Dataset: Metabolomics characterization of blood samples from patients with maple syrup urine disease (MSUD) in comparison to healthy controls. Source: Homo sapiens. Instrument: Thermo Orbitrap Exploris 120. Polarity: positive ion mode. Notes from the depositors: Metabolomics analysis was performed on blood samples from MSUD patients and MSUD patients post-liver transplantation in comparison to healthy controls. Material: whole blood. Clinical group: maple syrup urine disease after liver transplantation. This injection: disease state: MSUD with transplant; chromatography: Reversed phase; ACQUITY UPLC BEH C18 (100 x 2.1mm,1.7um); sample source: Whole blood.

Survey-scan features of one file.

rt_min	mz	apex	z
1.95	858.586	2.1e5	-
1.95	583.840	1.3e5	-
1.95	179.107	8.3e5	-
1.95	549.321	6.7e5	-
1.95	816.576	4.2e5	1
1.95	788.544	2.7e5	-
1.95	408.183	2.6e5	-
1.95	809.572	2.1e5	-
1.95	112.520	1.6e5	-
1.95	119.085	1.6e5	-
1.95	219.138	1.4e5	-
1.96	368.425	2.7e5	-
1.96	404.280	2.6e5	-
1.96	561.827	2.6e5	-
1.96	249.149	2.0e5	-
1.96	255.195	1.8e5	-
1.96	216.103	1.7e5	-
1.96	515.136	1.6e5	-
1.96	278.219	1.6e5	-
1.96	800.545	1.5e5	-
1.96	352.197	1.5e5	-
1.96	554.335	1.4e5	-
1.96	155.993	1.4e5	-
1.96	426.152	1.3e5	-
1.96	323.222	1.3e5	-
1.96	297.206	1.2e5	-
1.96	818.591	5.2e5	1
1.96	540.822	1.4e5	-
1.97	235.069	4.2e5	-
1.97	749.424	2.3e5	-
1.97	488.301	1.7e5	-
1.97	280.263	1.5e5	-
1.97	397.178	1.3e5	-
1.97	562.333	1.1e6	2
1.97	255.582	5.4e5	2
1.97	433.255	5.2e5	-
1.97	281.138	5.0e5	-
1.97	542.323	3.6e5	-
1.97	413.288	3.3e5	-
1.97	458.254	3.0e5	-
1.97	867.372	2.4e5	-
1.97	456.332	2.0e5	-
1.97	851.398	1.9e5	-
1.97	300.253	1.8e5	-
1.97	376.248	1.8e5	-
1.97	378.212	1.8e5	-
1.97	426.321	1.8e5	-
1.97	382.259	1.5e5	-
1.97	843.659	1.4e5	-
1.97	473.265	8.4e5	1
1.97	541.830	2.4e5	-
1.97	276.096	2.1e5	-
1.97	842.591	2.0e5	1
1.97	328.285	1.6e5	-
1.97	391.306	1.5e5	-
1.97	431.748	1.4e5	-
1.98	356.280	3.1e5	-
1.98	406.243	1.3e5	-
1.98	380.279	5.8e5	1
1.98	99.014	5.6e5	-
1.98	382.295	3.7e5	-
1.98	373.178	3.1e5	-
1.98	381.204	1.8e5	-
1.98	373.295	1.8e5	-
1.98	343.227	1.5e5	-
1.98	442.316	1.4e5	-
1.98	512.467	1.4e5	-
1.99	518.324	5.1e5	1
1.99	191.143	3.4e5	-
1.99	112.518	1.4e5	-
1.99	386.290	6.1e5	-
1.99	351.253	5.5e5	-
1.99	391.246	5.1e5	-
1.99	312.159	4.0e5	-
1.99	419.219	1.5e5	-
1.99	456.169	1.3e5	-
1.99	439.200	1.3e5	-
2.00	333.242	5.5e5	1
2.00	354.264	4.1e5	-
2.00	352.248	3.4e5	-
2.00	388.306	1.8e5	-
2.00	315.232	3.0e5	-
2.00	325.237	2.6e5	-
2.00	378.264	1.8e5	-
2.00	408.274	1.7e5	-
2.00	367.074	1.5e5	-
2.00	385.346	1.4e5	-
2.00	846.549	1.3e5	-
2.01	574.352	2.0e5	-
2.01	424.306	1.5e5	-
2.01	387.294	1.5e5	-
2.01	183.080	1.4e5	-
2.01	407.756	1.3e5	-
2.01	115.964	1.2e5	-
2.01	407.219	3.3e5	-
2.01	386.209	3.3e5	-
2.01	370.295	2.5e5	-
2.01	426.262	2.4e5	-
2.01	850.581	1.4e5	-
2.01	131.035	1.4e5	-
2.01	546.354	1.4e5	-
2.02	167.070	5.3e5	-
2.02	282.910	4.5e5	-
2.02	490.291	2.2e5	-
2.02	155.993	1.8e5	-
2.02	269.211	1.7e5	-
2.02	406.295	1.5e5	-
2.02	429.261	1.3e5	-
2.02	384.274	1.5e6	1
2.02	109.023	1.5e6	-
2.02	389.230	1.4e6	1
2.02	414.240	9.4e5	1
2.02	450.217	2.7e5	-
2.02	375.193	2.7e5	-
2.02	290.610	2.4e5	-
2.02	281.247	2.3e5	-
2.02	314.269	2.0e5	-
2.02	227.124	1.7e5	-
2.02	422.186	1.5e5	-
2.02	428.337	1.2e5	-
2.02	206.611	1.2e5	-
2.02	526.293	1.0e6	1
2.02	223.988	1.0e6	-
2.02	568.340	6.8e5	1
2.02	418.748	4.9e5	-
2.02	301.216	4.6e5	1
2.02	299.258	3.4e5	-
2.02	88.509	3.2e5	-
2.02	172.956	2.4e5	-
2.02	120.015	2.4e5	-
2.02	94.045	2.3e5	-
2.02	152.995	2.2e5	-
2.02	282.131	2.0e5	-
2.02	310.162	1.7e5	-
2.02	441.189	1.6e5	-
2.02	265.180	1.5e5	-
2.02	403.188	1.4e5	-
2.02	386.326	1.4e5	-
2.02	340.285	1.4e5	-
2.02	109.524	1.3e5	-
2.02	393.263	1.3e5	-
2.03	331.227	7.5e5	1
2.03	110.521	6.8e5	-
2.03	130.522	5.2e5	-
2.03	274.625	4.7e5	2
2.03	195.993	4.6e5	-
2.03	132.531	4.6e5	-
2.03	394.295	4.5e5	1
2.03	406.748	2.5e5	2
2.03	387.214	1.9e5	-
2.03	178.991	1.6e5	-
2.03	132.035	1.5e5	-
2.03	224.988	1.3e5	-
2.03	328.915	1.2e5	-
2.03	442.353	1.2e5	-
2.03	383.219	1.2e5	-
2.03	400.342	1.2e5	-
2.03	130.533	9.3e5	-
2.03	344.280	5.5e5	1
2.03	414.321	5.3e5	1
2.03	118.528	4.6e5	-
2.03	180.990	3.3e5	-
2.03	371.219	2.5e5	-
2.03	422.743	1.6e5	-
2.03	170.096	1.6e5	-
2.03	287.889	1.4e5	-
2.04	405.204	1.3e6	1
2.04	99.014	7.6e5	-
2.04	356.316	6.0e5	1
2.04	516.306	4.3e5	1
2.04	452.277	4.1e5	1
2.04	207.018	3.4e5	-
2.04	382.272	3.0e5	-
2.04	163.991	2.5e5	-
2.04	307.227	1.9e5	-
2.04	510.392	1.8e5	-
2.04	209.013	1.3e5	-
2.04	325.216	1.2e5	-
2.04	159.969	7.4e5	-
2.04	97.515	6.1e5	-
2.04	111.522	5.6e5	-
2.04	209.154	5.3e5	-
2.04	205.017	5.3e5	-
2.04	113.017	3.6e5	-
2.04	410.290	3.0e5	-
2.04	532.280	2.4e5	-
2.04	399.764	1.8e5	-
2.04	362.269	1.8e5	-
2.04	200.972	1.8e5	-
2.04	155.993	1.6e5	-
2.04	429.204	1.5e5	-
2.04	420.764	1.4e5	-
2.04	100.076	1.2e5	-
2.05	131.534	9.6e5	-
2.05	372.311	6.1e5	1
2.05	512.335	2.3e5	-
2.05	68.993	1.9e5	-
2.05	91.505	1.6e5	-
2.05	399.193	1.3e5	-
2.05	398.326	1.2e5	-
